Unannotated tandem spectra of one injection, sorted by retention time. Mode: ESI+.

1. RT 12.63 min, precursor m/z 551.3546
135.0029: 35
172.1830: 23
226.9545: 31
254.2815: 29
268.3013: 25
282.3151: 62
319.1635: 26
482.5433: 25
493.5510: 22
548.5750: 29
548.5995: 26
549.3094: 24
549.3614: 23
551.3563: 100

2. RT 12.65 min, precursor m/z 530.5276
190.0652: 11
288.8633: 12
329.1681: 11
361.2313: 11
416.3547: 15
431.3843: 14
444.3950: 12
445.3228: 12
471.3509: 12
471.4062: 12
486.3981: 13
527.4407: 18
528.4536: 17
530.5261: 100

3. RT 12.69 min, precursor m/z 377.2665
108.0134: 15
111.0084: 16
123.0379: 15
129.9882: 20
174.1001: 22
174.9405: 17
175.0363: 15
229.1541: 17
239.1306: 17
277.1351: 15
281.0889: 17
314.1451: 15
318.1611: 16
375.2467: 100

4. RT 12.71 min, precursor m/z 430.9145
48.0252: 23
90.9744: 31
158.9635: 100
177.0856: 19
179.0776: 19
226.9537: 33
243.1422: 23
357.2405: 22
389.1931: 22
399.2513: 23
411.2479: 23
429.2244: 20
429.2544: 50
429.2928: 35

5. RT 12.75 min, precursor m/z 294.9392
90.9774: 69
114.0931: 22
122.0770: 22
135.0953: 25
142.1221: 22
158.9657: 100
161.0234: 21
181.0820: 32
207.1009: 36
226.9493: 35
228.0163: 23
233.1176: 22
293.1377: 39
293.1761: 22

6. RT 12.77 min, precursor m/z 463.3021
171.0670: 14
207.1086: 16
219.1041: 13
277.1749: 18
282.1074: 14
294.1815: 13
303.2211: 14
393.2002: 16
397.1765: 13
409.7412: 13
416.2532: 17
461.2730: 25
461.3258: 24
463.3031: 100

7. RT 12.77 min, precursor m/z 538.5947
171.1243: 29
196.0689: 24
226.9460: 33
254.2840: 28
268.2874: 33
282.3149: 67
334.1338: 24
417.2405: 34
492.5450: 32
535.2900: 23
536.3513: 52
536.5926: 46
536.6057: 87
538.5890: 100

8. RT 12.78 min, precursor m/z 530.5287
97.0657: 6
132.9895: 6
135.0078: 7
158.9666: 10
187.0403: 7
189.0901: 8
218.9161: 6
226.9595: 15
272.7104: 7
291.1586: 7
317.1831: 7
527.4009: 7
527.4455: 8
530.5278: 100

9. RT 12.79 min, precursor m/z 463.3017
153.1013: 18
208.1070: 17
233.1152: 20
251.1257: 28
277.1722: 25
307.1569: 25
317.0945: 18
373.3453: 18
376.2747: 19
403.2735: 19
461.2154: 25
461.2790: 41
461.3630: 37
463.2995: 100

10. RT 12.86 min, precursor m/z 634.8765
158.9662: 14
198.8461: 7
207.0982: 5
226.9513: 100
227.9593: 9
294.9363: 9
296.9908: 6
327.1706: 5
362.9281: 16
421.3650: 5
430.9194: 10
567.2851: 5
632.2802: 9
632.5589: 10

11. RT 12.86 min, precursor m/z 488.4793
127.0347: 62
135.0051: 62
158.9644: 94
235.1277: 89
240.9219: 62
257.1518: 63
268.3004: 78
277.1800: 100
307.2163: 66
333.1776: 65
346.3845: 70
427.3106: 85
429.2149: 93
485.3584: 80

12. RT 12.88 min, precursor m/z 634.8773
123.0950: 6
130.1598: 7
158.9622: 28
167.1045: 7
226.9526: 100
227.9528: 9
228.9518: 11
295.1466: 6
361.2648: 7
362.9171: 9
430.9144: 9
572.7680: 7
594.4633: 8
632.5423: 11

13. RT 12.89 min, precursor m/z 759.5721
164.0773: 24
193.0869: 23
297.1013: 34
326.1917: 21
420.8840: 29
438.4607: 29
504.3374: 21
522.5856: 26
693.5987: 27
755.7031: 27
756.6765: 31
756.7532: 29
757.6169: 26
759.5811: 100

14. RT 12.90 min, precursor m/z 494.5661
125.0192: 4
137.0524: 4
147.0084: 4
153.0590: 4
158.9644: 19
226.9485: 9
237.1185: 4
251.1277: 6
255.2879: 4
291.0830: 4
308.1168: 4
325.8146: 4
389.2946: 4
494.5653: 100

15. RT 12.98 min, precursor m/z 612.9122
117.0911: 49
181.0807: 51
226.9587: 100
271.9808: 50
273.1440: 48
275.0486: 52
341.0933: 50
376.2007: 54
381.1893: 50
473.4231: 53
478.2988: 59
482.2549: 50
562.4180: 49
611.3602: 70

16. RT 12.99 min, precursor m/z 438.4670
95.0893: 18
139.1084: 32
151.1618: 17
158.1601: 19
186.1846: 96
191.1838: 17
194.0982: 18
216.9267: 16
233.1180: 24
243.0629: 17
307.1574: 16
326.1853: 18
376.1854: 16
438.4674: 100

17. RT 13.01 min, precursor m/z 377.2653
106.9508: 32
120.9823: 32
132.9986: 30
153.0937: 35
173.0592: 35
179.1416: 33
187.1489: 31
238.1130: 33
247.1028: 34
261.1057: 32
275.1543: 36
317.2094: 57
375.1781: 37
375.2433: 100

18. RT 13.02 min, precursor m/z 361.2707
137.0572: 74
141.1179: 66
158.9661: 82
177.0908: 64
180.9843: 74
213.0511: 66
221.8555: 74
226.9535: 74
235.1400: 95
252.1244: 79
261.1183: 69
301.1401: 66
303.1588: 75
361.2725: 100

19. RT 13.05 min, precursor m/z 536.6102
132.9891: 16
135.0073: 15
158.9628: 24
217.2488: 17
254.2834: 34
268.1502: 16
282.3193: 17
289.0659: 15
367.2210: 15
471.3501: 15
492.5476: 19
520.5660: 20
534.7568: 16
536.6079: 100

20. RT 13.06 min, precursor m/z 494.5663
110.1041: 5
123.1193: 5
158.9628: 7
191.1008: 6
226.9510: 42
261.1308: 6
286.0486: 6
302.0711: 8
455.1132: 8
491.2976: 5
491.7674: 6
492.2926: 7
492.3307: 7
494.5661: 100

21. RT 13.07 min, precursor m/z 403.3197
107.0802: 48
135.0073: 58
164.9248: 55
189.1879: 46
191.0760: 46
201.0551: 68
205.0711: 58
218.1444: 46
265.0985: 56
335.1783: 64
340.3615: 56
343.2574: 51
401.2095: 100
401.2960: 74

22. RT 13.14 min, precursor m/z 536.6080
131.1617: 13
137.1086: 12
158.9657: 20
162.0697: 13
162.9451: 12
226.9518: 16
282.3115: 18
282.3483: 13
419.2271: 13
455.2862: 13
495.2673: 19
533.3796: 13
534.3313: 14
536.6090: 100

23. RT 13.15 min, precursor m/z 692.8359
216.9194: 16
218.9232: 17
226.9515: 100
227.9533: 12
312.3098: 13
347.0852: 12
350.2218: 12
354.9029: 17
362.9297: 24
378.2650: 11
420.8874: 16
557.8724: 13
621.4026: 15
653.5258: 11

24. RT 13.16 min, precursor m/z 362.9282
90.9760: 20
107.0886: 17
150.1161: 17
158.9635: 100
159.9684: 18
161.0210: 18
201.1626: 15
226.9528: 26
227.0347: 14
228.9521: 15
237.0114: 20
267.1997: 17
322.1036: 16
361.2229: 46

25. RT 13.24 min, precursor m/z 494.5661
141.1463: 13
166.0978: 19
193.0845: 14
220.9357: 21
226.9478: 22
232.9295: 15
288.9217: 100
304.0501: 12
344.9083: 12
441.4046: 13
460.8322: 14
471.2860: 12
492.2886: 22
494.5679: 93

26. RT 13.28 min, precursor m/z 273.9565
117.9282: 25
140.9180: 64
152.9804: 25
158.9277: 100
159.1212: 25
160.9618: 26
163.1153: 29
174.8704: 30
175.9327: 31
180.9201: 31
180.9790: 28
197.9547: 32
204.9334: 26
260.8901: 25

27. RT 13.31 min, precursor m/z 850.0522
270.9903: 24
289.9197: 26
344.1398: 32
366.8555: 26
493.3894: 35
722.6219: 27
757.3953: 29
762.7507: 28
773.6345: 25
774.5537: 24
807.9934: 100
809.0087: 32
815.7448: 27
850.0404: 28

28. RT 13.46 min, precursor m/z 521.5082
348.9712: 34
395.9887: 36
422.3011: 38
424.4778: 86
442.4810: 42
443.0085: 36
480.4863: 100
480.9729: 65
482.4907: 35
487.7599: 37
489.4807: 39
498.4936: 93
499.0154: 47
507.5048: 42

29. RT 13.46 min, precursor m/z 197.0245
113.9649: 27
114.9537: 36
120.9538: 36
122.9485: 37
126.0474: 47
127.0347: 29
128.9622: 37
136.9221: 35
136.9780: 44
138.9647: 100
140.9524: 39
156.9722: 30
158.9781: 50
174.9799: 77

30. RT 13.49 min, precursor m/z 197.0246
105.0715: 38
115.9374: 27
118.9201: 36
120.9531: 100
121.9516: 26
136.9198: 27
138.9599: 55
140.9619: 59
149.9406: 36
156.9649: 48
162.9399: 27
168.9624: 26
179.9201: 27
186.9364: 44

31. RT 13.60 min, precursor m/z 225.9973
90.9489: 28
100.9347: 30
101.9491: 39
103.9381: 36
109.9706: 36
113.9613: 29
137.9603: 30
138.9630: 100
143.9477: 36
156.9778: 75
170.9315: 36
174.9867: 49
182.9655: 33
200.9339: 32

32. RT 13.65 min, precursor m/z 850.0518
135.0573: 14
210.0490: 11
305.1406: 10
500.5369: 11
551.7446: 11
642.8132: 14
646.7569: 11
707.2260: 11
710.7183: 12
714.2565: 11
757.2249: 14
807.7996: 12
807.9988: 100
808.9969: 16

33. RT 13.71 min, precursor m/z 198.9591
101.9612: 29
106.9897: 41
109.1040: 32
116.9360: 28
117.9367: 25
120.9515: 27
122.9484: 30
123.9600: 30
138.9653: 72
140.9599: 35
156.9625: 100
158.9597: 32
174.9816: 50
176.9821: 27

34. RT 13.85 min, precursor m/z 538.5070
150.9685: 26
290.9435: 25
318.8393: 37
348.9743: 29
386.4768: 52
386.8085: 26
395.4826: 100
404.4895: 33
424.4800: 35
424.9877: 30
442.4874: 56
451.4964: 29
452.0125: 38
498.5011: 30

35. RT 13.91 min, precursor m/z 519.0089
395.4784: 73
424.4711: 45
424.5121: 37
432.4717: 45
443.4762: 39
451.4882: 38
460.9127: 49
480.9917: 39
498.4951: 100
498.5925: 40
498.9970: 37
507.4903: 42
507.9870: 39
519.0141: 83

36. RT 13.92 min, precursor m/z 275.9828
119.0893: 31
134.9449: 36
152.9530: 29
156.9716: 38
158.9352: 31
167.9148: 31
180.9164: 32
201.9451: 35
202.9022: 34
211.9106: 29
216.9398: 100
222.8970: 31
234.9139: 31
234.9522: 34

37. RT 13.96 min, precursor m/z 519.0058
128.9666: 43
341.8135: 39
382.8536: 39
396.4863: 52
424.4097: 46
425.8419: 39
442.4775: 41
451.4905: 100
460.4813: 39
480.4956: 44
480.5040: 47
498.4854: 78
507.5134: 39
507.5309: 55

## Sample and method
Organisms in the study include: Acropora, Porites
MS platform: maXis
Preparation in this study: Tissue discs extracted in 70% methanol/30% water; Bruker maXis qTOF, water-acetonitrile gradient with 0.1% formic acid, 0.5 ml/min, positive mode data-dependent MS/MS.
This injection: extract: 70% methanol; setting: Flint island; method: maXis qTOF positive mode; transect sample: A; material: coral or algae tissue disc
Dataset: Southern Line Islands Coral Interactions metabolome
